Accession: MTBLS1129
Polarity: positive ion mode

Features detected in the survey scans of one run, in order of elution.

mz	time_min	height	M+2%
257.975	2.78	5.3e3	-
615.309	2.78	5.3e3	-
106.086	2.78	6.3e3	-
442.929	2.79	4.0e4	-
663.879	2.79	2.0e4	-
657.836	2.79	1.8e4	-
664.394	2.79	1.5e4	-
455.579	2.79	8.3e3	-
487.267	2.79	1.1e4	-
325.182	2.79	9.2e3	-
540.548	2.79	9.0e3	-
596.316	2.79	8.2e3	-
540.293	2.79	6.9e3	-
236.999	2.79	5.3e3	-
372.675	2.79	5.1e3	-
341.846	2.80	7.3e3	-
476.225	2.80	6.4e3	-
245.135	2.80	5.6e3	-
347.176	2.80	3.8e4	-
462.255	2.80	3.3e4	-
520.257	2.80	3.3e4	-
443.268	2.80	2.9e4	-
609.818	2.80	1.9e4	-
472.775	2.80	1.8e4	-
423.232	2.80	1.2e4	-
400.878	2.80	1.1e4	-
447.933	2.80	1.0e4	-
406.880	2.80	9.9e3	-
531.754	2.80	8.1e3	-
670.893	2.80	7.6e3	-
512.773	2.80	7.3e3	-
419.529	2.80	6.0e3	-
341.500	2.80	5.5e3	-
585.265	2.80	5.3e3	-
530.755	2.81	3.3e4	-
314.069	2.81	2.5e4	-
422.734	2.81	1.2e4	-
250.605	2.81	8.6e3	-
366.822	2.81	8.5e3	-
575.314	2.81	6.8e3	-
591.730	2.81	5.2e3	-
406.679	2.81	3.3e4	-
680.330	2.81	1.5e4	-
429.986	2.81	1.2e4	-
363.169	2.81	5.7e3	-
513.306	2.81	5.4e3	-
399.197	2.81	5.3e3	-
371.158	2.82	3.4e4	-
774.396	2.82	3.3e4	-
429.733	2.82	3.2e4	-
703.360	2.82	3.1e4	14
429.479	2.82	2.9e4	-
590.955	2.82	1.8e4	-
866.950	2.82	1.8e4	-
443.716	2.82	1.7e4	-
398.699	2.82	1.5e4	-
585.631	2.82	1.0e4	-
443.973	2.82	1.0e4	-
772.416	2.82	9.2e3	-
548.282	2.82	8.7e3	-
771.422	2.82	8.4e3	-
430.228	2.82	7.6e3	-
603.605	2.82	6.1e3	-
405.684	2.82	5.2e3	-
271.454	2.82	5.2e3	-
521.782	2.82	2.9e4	-
469.257	2.82	2.4e4	-
620.788	2.82	1.2e4	-
434.734	2.82	1.1e4	-
593.314	2.82	1.0e4	-
695.369	2.82	8.7e3	-
598.283	2.82	6.9e3	-
654.010	2.82	5.6e3	-
561.324	2.83	1.4e4	-
305.220	2.83	9.8e3	-
498.944	2.83	2.0e4	-
576.626	2.83	8.7e3	-
493.274	2.83	8.7e3	-
493.480	2.83	5.9e3	-
682.358	2.83	5.7e3	-
583.304	2.83	5.6e3	-
493.077	2.83	5.4e3	-
476.305	2.84	3.8e4	-
481.260	2.84	2.6e4	-
747.906	2.84	1.1e4	-
511.594	2.84	7.0e3	-
690.361	2.84	6.6e3	-
459.278	2.84	6.1e3	-
552.481	2.84	5.7e3	-
506.236	2.84	1.2e4	-
350.473	2.84	6.1e3	-
601.323	2.84	5.5e3	-
451.993	2.85	2.0e4	-
601.986	2.85	1.9e4	-
307.483	2.85	1.8e4	-
451.742	2.85	1.7e4	-
431.999	2.85	9.4e3	-
564.336	2.85	7.6e3	-
376.560	2.85	6.9e3	-
597.990	2.85	5.6e3	-
255.942	2.85	1.0e4	-
374.150	2.86	9.0e3	-
541.750	2.86	3.0e4	-
430.558	2.86	1.3e4	-
498.235	2.86	1.1e4	-
565.606	2.86	1.0e4	-
538.531	2.86	8.4e3	-
554.267	2.86	7.4e3	-
566.277	2.86	6.1e3	-
961.425	2.87	3.6e4	16
500.193	2.87	3.5e4	-
481.223	2.87	2.8e4	-
333.799	2.87	2.6e4	-
645.333	2.87	2.1e4	-
481.716	2.87	1.2e4	-
629.843	2.87	9.7e3	-
526.313	2.87	7.9e3	-
519.166	2.87	7.8e3	-
443.215	2.87	7.0e3	-
501.188	2.87	6.4e3	-
630.352	2.87	5.8e3	-
346.446	2.87	5.7e3	-
424.894	2.87	5.5e3	-
454.244	2.87	4.1e4	-
478.988	2.87	2.7e4	-
479.239	2.87	2.3e4	-
549.230	2.87	1.7e4	-
322.560	2.87	1.6e4	-
322.354	2.87	1.6e4	-
638.313	2.87	1.4e4	-
680.857	2.87	1.3e4	-
501.603	2.87	1.3e4	-
937.987	2.87	1.3e4	-
823.338	2.87	1.1e4	-
412.428	2.87	1.0e4	-
322.757	2.87	9.0e3	-
487.560	2.87	7.3e3	-
543.902	2.87	7.1e3	-
663.827	2.87	6.7e3	-
467.219	2.87	6.7e3	-
466.892	2.87	6.4e3	-
633.655	2.87	5.9e3	-
645.972	2.87	5.8e3	-
479.739	2.87	5.6e3	-
465.250	2.87	5.6e3	-
488.727	2.87	5.3e3	-
394.203	2.88	2.9e4	-
804.867	2.88	2.2e4	-
525.273	2.88	1.9e4	-
796.386	2.88	1.9e4	-
531.257	2.88	1.5e4	-
398.699	2.88	1.5e4	-
539.776	2.88	1.3e4	-
531.793	2.88	1.2e4	-
442.558	2.88	1.1e4	-
805.362	2.88	9.2e3	-
544.243	2.88	8.3e3	-
632.987	2.88	7.1e3	-
516.308	2.88	6.6e3	-
541.906	2.88	6.1e3	-
388.949	2.88	5.3e3	-
412.678	2.88	5.1e3	-
360.190	2.89	2.0e4	-
398.944	2.89	1.3e4	-
403.445	2.89	1.2e4	-
580.825	2.89	8.0e3	-
491.736	2.89	7.8e3	-
843.422	2.89	7.2e3	-
886.517	2.89	6.4e3	-
416.247	2.89	6.4e3	-
328.156	2.89	6.3e3	-
594.802	2.89	5.6e3	-
577.554	2.89	7.8e3	-
843.934	2.89	7.1e3	-
428.734	2.89	5.2e3	-
431.961	2.90	6.8e3	-
502.266	2.90	5.8e3	-
236.999	2.90	5.2e3	-
112.978	2.91	1.4e4	-
445.260	2.91	1.2e4	-
445.009	2.91	1.1e4	-
272.936	2.91	7.3e3	-
520.331	2.91	2.4e4	-
525.284	2.91	1.8e4	-
553.330	2.91	1.5e4	-
423.261	2.91	1.1e4	-
218.151	2.92	5.6e3	-
290.945	2.92	5.5e3	-
456.213	2.93	3.7e4	-
477.923	2.93	3.6e4	-
437.239	2.93	3.6e4	-
573.316	2.93	2.6e4	-
304.478	2.93	2.3e4	-
583.802	2.93	2.0e4	-
471.262	2.93	2.0e4	-
394.861	2.93	1.9e4	-
591.787	2.93	1.8e4	-
750.866	2.93	1.2e4	-
494.271	2.93	8.1e3	-
573.811	2.93	7.2e3	-
602.782	2.93	5.9e3	-
895.449	2.93	5.9e3	-
490.567	2.93	5.8e3	-
545.266	2.93	5.7e3	-
471.012	2.93	1.1e4	-
389.204	2.93	1.0e4	-
406.680	2.93	9.2e3	-
407.143	2.93	8.2e3	-
409.205	2.93	6.6e3	-
583.289	2.93	5.4e3	-
716.379	2.94	1.1e4	-
756.370	2.94	1.0e4	-
798.425	2.94	1.0e4	-
389.197	2.94	9.9e3	-
661.318	2.94	6.7e3	-
409.453	2.94	5.9e3	-
373.846	2.94	5.8e3	-
591.278	2.94	9.2e3	-
528.787	2.94	8.6e3	-
632.326	2.94	6.6e3	-
632.984	2.94	5.1e3	-
610.846	2.95	3.9e4	-
514.802	2.95	3.0e4	-
434.216	2.95	1.7e4	-
441.268	2.95	1.5e4	-
618.822	2.95	1.3e4	-
621.831	2.95	1.0e4	-
563.280	2.95	9.3e3	-
626.801	2.95	8.4e3	-
605.360	2.95	5.4e3	-
671.809	2.95	3.5e4	-
412.879	2.95	1.7e4	-
433.968	2.95	1.5e4	-
460.864	2.95	1.5e4	-
345.895	2.95	1.3e4	-
461.193	2.95	1.2e4	-
578.287	2.95	9.7e3	-
346.149	2.95	9.3e3	-
598.778	2.95	6.9e3	-
442.533	2.95	5.9e3	-
601.359	2.95	5.6e3	-
273.951	2.95	5.4e3	-
627.311	2.95	5.2e3	-
516.741	2.96	8.6e3	-
499.894	2.96	8.3e3	-
535.710	2.96	7.7e3	-
375.423	2.96	5.9e3	-
571.322	2.96	1.7e4	-
357.476	2.96	6.5e3	-
606.844	2.97	1.7e4	-
564.356	2.97	1.5e4	-
569.299	2.97	1.5e4	-
231.907	2.97	6.6e3	-
381.846	2.98	1.1e4	-
497.771	2.98	1.1e4	-
648.330	2.98	7.9e3	-
177.952	2.98	5.8e3	-
917.449	2.98	1.6e4	-
498.020	2.98	1.1e4	-
956.594	2.98	1.0e4	-
648.339	2.98	8.7e3	-
526.576	2.98	8.0e3	-
375.377	2.98	7.2e3	-
395.185	2.98	7.2e3	-
956.465	2.98	6.5e3	-
837.280	2.98	6.4e3	-
663.349	2.98	6.3e3	-
468.717	2.99	2.5e4	-
468.966	2.99	2.4e4	-
405.528	2.99	1.5e4	-
624.619	2.99	1.4e4	-
956.878	2.99	1.0e4	-
956.738	2.99	1.0e4	-
524.269	2.99	9.7e3	-
375.171	2.99	7.7e3	-
957.029	2.99	6.9e3	-
664.666	3.00	1.1e4	-
436.913	3.00	8.2e3	-
469.471	3.00	5.7e3	-
637.269	3.00	5.3e3	-
655.362	3.00	5.3e3	-
272.933	3.00	7.8e3	-
342.239	3.00	5.1e3	-
576.804	3.01	2.8e4	-
524.784	3.01	9.8e3	-
617.317	3.01	7.5e3	-
438.737	3.01	5.6e3	-
674.353	3.01	5.3e3	-
432.478	3.01	5.3e3	-
241.977	3.02	3.5e4	-
316.053	3.02	2.4e4	-
198.939	3.02	1.9e4	-
188.918	3.02	1.4e4	-
231.904	3.02	8.7e3	-
273.952	3.02	8.4e3	-
541.285	3.02	2.9e4	-
765.380	3.02	1.8e4	-
255.945	3.02	1.2e4	-
373.844	3.02	7.7e3	-
456.676	3.03	1.5e4	-
874.391	3.03	1.5e4	-
437.700	3.03	8.2e3	-
304.788	3.03	7.4e3	-
652.358	3.03	6.9e3	-
547.948	3.03	8.3e3	-
830.418	3.04	2.4e4	-
566.596	3.04	1.8e4	-
425.455	3.04	1.6e4	-
425.199	3.04	1.6e4	-
548.279	3.04	1.5e4	-
608.380	3.04	1.0e4	-
274.137	3.04	9.3e3	-
613.333	3.04	6.8e3	-
849.396	3.04	5.7e3	-
419.949	3.05	1.6e4	-
420.201	3.05	1.6e4	-
559.928	3.05	1.2e4	-
643.324	3.05	1.1e4	-
779.896	3.05	1.4e4	-
643.651	3.05	1.1e4	-
527.764	3.05	1.0e4	-
772.916	3.05	6.4e3	-
231.910	3.05	6.2e3	-
524.943	3.06	1.1e4	-
532.915	3.06	1.1e4	-
400.199	3.06	9.9e3	-
539.787	3.06	8.6e3	-
399.941	3.06	8.6e3	-
457.256	3.06	7.6e3	-
540.043	3.06	9.8e3	-
615.331	3.07	1.6e4	-
327.146	3.07	1.3e4	-
690.341	3.07	7.0e3	-
664.846	3.07	6.4e3	-
505.767	3.08	3.6e4	-
721.344	3.08	3.5e4	-
588.870	3.08	1.9e4	-
370.664	3.08	1.5e4	-
662.809	3.08	1.2e4	-
443.772	3.08	9.7e3	-
690.348	3.08	6.7e3	-
231.907	3.08	6.1e3	-
628.313	3.08	6.0e3	-
493.882	3.08	1.7e4	-
558.277	3.08	1.5e4	-
817.929	3.08	1.1e4	-
370.916	3.08	1.1e4	-
627.646	3.08	9.1e3	-
491.933	3.08	8.7e3	-
484.244	3.08	7.4e3	-
475.894	3.08	6.8e3	-
556.991	3.09	2.1e4	-
491.262	3.09	1.4e4	-
792.430	3.09	1.2e4	-
736.880	3.09	1.1e4	-
427.481	3.09	5.9e3	-
740.326	3.09	5.7e3	-
466.762	3.09	5.7e3	-
828.923	3.09	5.7e3	-
569.640	3.09	5.6e3	-
736.390	3.09	5.5e3	-
504.237	3.09	5.4e3	-
528.625	3.09	5.2e3	-
541.785	3.09	1.1e4	-
443.009	3.10	1.5e4	-
423.573	3.10	1.3e4	-
601.816	3.10	5.7e3	-
629.335	3.10	5.6e3	-
547.805	3.11	2.0e4	-
442.759	3.11	1.5e4	-
406.866	3.11	1.1e4	-
609.798	3.11	5.7e3	-
590.010	3.11	5.5e3	-
651.324	3.11	3.1e4	-
243.206	3.11	1.4e4	-
663.972	3.11	7.5e3	-
730.062	3.11	7.4e3	-
498.483	3.11	6.9e3	-
640.325	3.11	5.7e3	-
273.955	3.11	5.2e3	-
326.829	3.12	3.0e4	-
498.228	3.12	6.2e3	-
489.733	3.12	3.3e4	-
940.505	3.12	2.4e4	-
680.358	3.12	2.0e4	13
470.983	3.12	1.4e4	-
556.318	3.12	1.0e4	-
481.747	3.12	9.0e3	-
962.489	3.12	6.8e3	-
623.997	3.12	5.5e3	-
941.520	3.13	1.1e4	-
737.651	3.13	8.4e3	-
738.327	3.13	7.8e3	-
588.101	3.13	7.5e3	-
734.887	3.13	5.7e3	-
655.894	3.13	5.4e3	-
521.283	3.13	5.2e3	-
637.865	3.13	5.1e3	-
475.726	3.13	6.4e3	-
912.505	3.13	6.1e3	-
